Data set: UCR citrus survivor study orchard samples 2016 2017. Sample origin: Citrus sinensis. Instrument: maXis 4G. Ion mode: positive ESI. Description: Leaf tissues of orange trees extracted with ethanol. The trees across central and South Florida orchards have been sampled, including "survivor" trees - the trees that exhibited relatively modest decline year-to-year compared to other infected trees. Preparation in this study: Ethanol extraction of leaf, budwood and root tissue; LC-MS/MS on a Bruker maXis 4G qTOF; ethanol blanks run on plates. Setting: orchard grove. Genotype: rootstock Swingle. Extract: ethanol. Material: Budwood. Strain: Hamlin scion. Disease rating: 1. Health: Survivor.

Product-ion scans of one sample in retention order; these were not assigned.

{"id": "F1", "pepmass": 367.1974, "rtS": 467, "mz": [367.199,255.071,98.985,325.022,333.132,142.944,163.162,253.208,259.895,365.122], "intensity": [100,23,19,14,12,10,9,9,9,9]}

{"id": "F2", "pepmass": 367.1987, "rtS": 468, "mz": [367.198,98.983,255.077,365.133,124.935,343.108,293.168,142.944,259.104,228.959], "intensity": [100,31,27,17,15,14,11,10,10,9]}

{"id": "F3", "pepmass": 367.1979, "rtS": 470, "mz": [367.201,98.982,255.077,365.134,124.941,345.030,100.989,100.044,324.228,344.182], "intensity": [100,31,20,19,17,11,10,10,9,9]}

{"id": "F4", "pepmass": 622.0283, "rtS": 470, "mz": [622.028,540.008,367.200,291.119,98.986,186.955,355.117,444.994,577.089,303.108], "intensity": [100,24,15,14,11,11,11,11,11,11]}

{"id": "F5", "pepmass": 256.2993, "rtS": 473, "mz": [256.300,244.075,219.066,197.966,236.001,189.062,143.088,215.156,83.087,85.101], "intensity": [100,51,49,44,39,38,31,30,29,29]}

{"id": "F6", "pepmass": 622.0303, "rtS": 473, "mz": [622.031,619.319,185.954,218.927,127.039,207.069,580.969,217.124,229.061,387.062], "intensity": [100,13,12,12,10,10,9,9,9,9]}

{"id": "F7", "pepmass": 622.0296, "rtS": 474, "mz": [622.025,418.815,165.059,549.100,507.488,475.991,529.139,611.411,409.163,329.977], "intensity": [100,14,14,12,11,10,10,10,10,9]}

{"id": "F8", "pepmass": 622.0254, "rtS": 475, "mz": [622.028,290.925,269.937,367.205,494.003,575.506,540.005,572.897,376.909,385.221], "intensity": [100,17,16,15,13,12,11,11,11,11]}

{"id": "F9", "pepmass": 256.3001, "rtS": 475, "mz": [256.300,160.089,244.076,233.039,201.050,217.041,227.068,189.121,125.059,230.051], "intensity": [100,41,38,35,34,32,32,29,27,26]}

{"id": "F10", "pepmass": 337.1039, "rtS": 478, "mz": [337.105,98.988,303.913,168.864,204.983,209.153,152.118,290.175,163.150,298.316], "intensity": [100,12,5,4,4,4,4,4,4,4]}

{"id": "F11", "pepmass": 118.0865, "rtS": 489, "mz": [118.088,81.221], "intensity": [100,15]}

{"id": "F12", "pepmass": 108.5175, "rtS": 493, "mz": [96.011,87.008,99.009,105.015,98.014,88.954], "intensity": [100,60,49,42,40,33]}

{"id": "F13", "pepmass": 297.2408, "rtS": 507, "mz": [297.242,231.107,222.947,274.944,273.885,275.183,199.075,80.951,295.239,187.044], "intensity": [100,18,12,12,11,11,11,9,9,9]}

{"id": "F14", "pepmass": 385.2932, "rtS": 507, "mz": [385.290,337.885,361.077,332.903,383.309,379.063,187.074,296.922,184.942,344.970], "intensity": [100,7,6,6,6,5,5,5,4,4]}

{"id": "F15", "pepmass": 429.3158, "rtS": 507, "mz": [429.316,175.031,427.334,258.098,334.061,246.853,267.121,188.958,158.968,293.954], "intensity": [100,14,11,11,10,8,8,8,7,7]}

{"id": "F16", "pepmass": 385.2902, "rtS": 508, "mz": [385.294,321.197,361.030,350.889,340.029,246.976,333.065,380.704,281.119,352.197], "intensity": [100,13,13,11,10,9,9,9,8,8]}

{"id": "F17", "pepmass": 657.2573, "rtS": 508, "mz": [657.256,597.232,598.238,569.234,468.181,441.194,599.234,570.238,601.830,497.168], "intensity": [100,87,31,21,18,17,15,13,12,12]}

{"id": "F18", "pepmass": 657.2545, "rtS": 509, "mz": [657.257,597.238,598.241,570.233,569.250,599.238,629.266,467.169,496.178,495.159], "intensity": [100,76,24,15,14,11,10,8,8,7]}

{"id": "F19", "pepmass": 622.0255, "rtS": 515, "mz": [622.032,619.441,287.946,475.980,515.852,433.991,149.945,178.995,464.053,487.164], "intensity": [100,26,18,13,10,10,9,9,9,9]}

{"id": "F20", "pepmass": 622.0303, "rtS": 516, "mz": [622.027,619.445,393.972,500.170,510.969,331.964,447.123,219.024,555.250,267.943], "intensity": [100,13,10,9,8,8,7,6,6,6]}

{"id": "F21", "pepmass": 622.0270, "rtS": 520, "mz": [622.026,302.242,111.112,287.945,413.956,143.089,246.189,349.868,492.898,495.814], "intensity": [100,12,9,9,9,8,8,8,7,7]}

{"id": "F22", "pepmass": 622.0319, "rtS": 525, "mz": [622.027,619.437,245.930,573.201,558.027,283.264,311.272,525.269,245.073,574.765], "intensity": [100,35,12,12,11,9,9,9,8,8]}

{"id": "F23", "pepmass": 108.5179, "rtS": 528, "mz": [96.009,87.004,98.012], "intensity": [100,83,45]}

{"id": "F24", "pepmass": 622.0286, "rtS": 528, "mz": [622.031,619.452,393.971,395.980,309.955,540.013,373.957,541.022,619.315,125.091], "intensity": [100,25,13,13,12,11,9,8,8,8]}

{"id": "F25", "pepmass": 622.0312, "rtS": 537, "mz": [622.023,393.966,601.462,221.153,408.858,619.442,145.084,352.234,365.235,601.379], "intensity": [100,18,16,14,14,13,12,12,12,12]}

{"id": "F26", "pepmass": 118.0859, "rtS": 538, "mz": [118.087,106.016], "intensity": [100,12]}

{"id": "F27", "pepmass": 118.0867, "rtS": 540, "mz": [118.087,85.943], "intensity": [100,3]}

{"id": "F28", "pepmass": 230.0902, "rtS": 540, "mz": [175.039,230.091,187.046,123.117,131.106,213.061,103.072,159.047,201.086,135.085], "intensity": [100,85,63,31,31,30,28,26,26,23]}

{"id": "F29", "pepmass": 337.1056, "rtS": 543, "mz": [337.105,111.113,289.884,128.986,303.046,248.152,312.876,212.058,276.932,159.116], "intensity": [100,11,11,10,10,9,8,7,7,7]}

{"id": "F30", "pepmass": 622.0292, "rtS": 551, "mz": [622.026,557.906,478.012,455.975,182.965,140.071,246.164,331.959,521.394,322.131], "intensity": [100,13,12,12,9,9,8,8,8,7]}

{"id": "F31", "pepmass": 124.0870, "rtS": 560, "mz": [124.087,84.959], "intensity": [100,11]}

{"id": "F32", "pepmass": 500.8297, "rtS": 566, "mz": [500.831,373.748,486.830,487.341,401.781,340.735,422.275,430.798,288.706,317.226], "intensity": [100,11,6,5,5,4,4,4,3,3]}

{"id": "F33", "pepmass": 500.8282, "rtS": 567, "mz": [500.831,323.198,308.682,344.711,422.784,480.754,288.939,298.213,327.141,254.128], "intensity": [100,14,14,13,12,12,12,11,11,10]}

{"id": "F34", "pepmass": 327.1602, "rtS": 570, "mz": [327.162,271.095,239.069,251.916,282.054,162.007,272.096,229.018,216.212,281.849], "intensity": [100,47,24,11,11,11,11,10,9,9]}

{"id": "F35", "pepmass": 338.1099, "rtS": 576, "mz": [338.106,236.090,276.907,239.055,336.128,247.049,171.030,250.118,140.963,157.011], "intensity": [100,37,35,33,33,30,25,24,23,21]}

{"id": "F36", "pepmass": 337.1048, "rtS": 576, "mz": [337.106,211.033,133.105,243.024,310.171,189.007,293.142,229.003,251.035,254.913], "intensity": [100,20,12,12,9,8,8,8,8,8]}

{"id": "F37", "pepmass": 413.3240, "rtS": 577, "mz": [413.322,367.898,214.064,242.939,354.775,346.991,364.413,143.942,345.899,212.965], "intensity": [100,11,7,7,6,6,6,6,6,5]}

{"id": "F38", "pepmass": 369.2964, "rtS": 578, "mz": [369.299,150.150,193.906,302.109,172.986,260.109,241.040,328.073,366.859,204.114], "intensity": [100,11,9,8,7,7,6,6,6,5]}

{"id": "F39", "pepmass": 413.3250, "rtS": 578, "mz": [413.324,387.831,97.114,411.059,240.013,185.954,266.840,408.790,343.830,370.745], "intensity": [100,10,9,7,7,6,6,6,6,5]}

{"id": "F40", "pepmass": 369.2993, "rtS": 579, "mz": [369.300,153.959,210.989,220.937,308.241,235.963,203.183,322.177,358.807,166.960], "intensity": [100,12,10,10,10,10,9,9,9,8]}

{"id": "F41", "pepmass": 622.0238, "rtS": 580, "mz": [622.031,257.891,576.015,515.727,539.997,545.599,547.175,560.629,522.428,604.346], "intensity": [100,6,6,6,6,5,5,5,5,5]}

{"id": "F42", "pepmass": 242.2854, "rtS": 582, "mz": [242.285,201.111,180.971,161.994,237.969,107.086,202.894,214.123,189.062,180.104], "intensity": [100,16,12,11,10,10,9,9,8,8]}

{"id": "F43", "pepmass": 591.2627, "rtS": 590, "mz": [591.261,531.236,487.247,488.245,459.251,485.235,577.161,472.210,460.232,490.231], "intensity": [100,14,13,7,7,6,5,4,4,4]}

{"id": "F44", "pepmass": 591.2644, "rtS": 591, "mz": [591.263,487.256,532.239,531.237,473.234,448.265,489.228,488.231,344.712,444.235], "intensity": [100,15,11,9,5,4,4,3,3,3]}

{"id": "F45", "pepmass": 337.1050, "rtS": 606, "mz": [337.110,331.220,335.136,199.019,335.221,313.213,223.243,260.170,313.162,169.087], "intensity": [100,10,8,8,7,7,6,6,6,6]}

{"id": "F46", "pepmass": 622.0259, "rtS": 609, "mz": [622.029,558.706,90.977,540.005,99.987,354.892,99.106,115.073,390.055,520.415], "intensity": [100,11,11,10,9,9,8,8,8,8]}

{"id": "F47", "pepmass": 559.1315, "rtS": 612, "mz": [559.130,373.100,301.060,357.077,374.092,371.103,551.890,548.898,223.068,225.040], "intensity": [100,12,9,8,7,6,5,4,4,3]}

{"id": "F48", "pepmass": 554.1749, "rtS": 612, "mz": [371.103,223.066,225.043,355.067,373.099,299.060,372.101,297.083,285.013,281.054], "intensity": [100,98,75,56,40,39,31,24,20,13]}

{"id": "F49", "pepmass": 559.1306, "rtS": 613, "mz": [559.130,373.099,374.099,372.111,299.061,371.096,227.038,224.064,226.043,223.065], "intensity": [100,12,6,5,5,4,4,4,4,4]}

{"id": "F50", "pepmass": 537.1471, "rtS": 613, "mz": [371.102,355.072,225.042,223.061,372.106,373.095,299.063,285.010,356.074,357.065], "intensity": [100,73,51,42,36,34,29,27,21,19]}

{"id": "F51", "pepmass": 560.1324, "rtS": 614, "mz": [560.131,374.101,225.043,373.101,227.038,372.104,375.101,245.160,358.050,377.067], "intensity": [100,21,16,12,10,9,7,7,6,6]}

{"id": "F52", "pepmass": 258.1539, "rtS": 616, "mz": [243.066,229.046,205.057,227.075,233.897,231.071,137.130,80.952,185.030,131.002], "intensity": [100,81,64,53,41,40,39,36,35,31]}

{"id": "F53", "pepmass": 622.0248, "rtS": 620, "mz": [622.027,540.017,413.986,193.105,354.286,351.949,272.934,232.924,365.211,397.980], "intensity": [100,11,9,9,9,8,8,8,7,7]}

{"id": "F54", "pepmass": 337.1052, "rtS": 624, "mz": [337.105,322.312,279.300,171.014,322.226,244.886,262.082], "intensity": [100,4,4,4,3,3,3]}

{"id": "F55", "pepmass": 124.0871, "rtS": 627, "mz": [124.087,101.948], "intensity": [100,2]}

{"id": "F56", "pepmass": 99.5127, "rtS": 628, "mz": [97.010,89.003,87.003,96.009,88.004], "intensity": [100,32,28,24,18]}

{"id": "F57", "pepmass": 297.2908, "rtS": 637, "mz": [256.264,257.265,184.885,197.242,256.917,210.921,84.082,256.186,81.070], "intensity": [100,16,4,3,3,3,3,2,2]}

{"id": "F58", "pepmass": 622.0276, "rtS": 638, "mz": [622.031,303.957,317.074,208.924,385.189,558.008,184.892,506.716,576.873,267.941], "intensity": [100,11,11,11,11,10,10,10,9,9]}

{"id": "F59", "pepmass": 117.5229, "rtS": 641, "mz": [102.949,76.932,77.019,74.935], "intensity": [100,93,78,74]}

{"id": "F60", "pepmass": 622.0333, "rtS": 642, "mz": [622.024,413.982,502.887,620.475,303.020,232.925,601.356,274.934,537.642,245.940], "intensity": [100,15,15,11,9,9,9,9,9,8]}
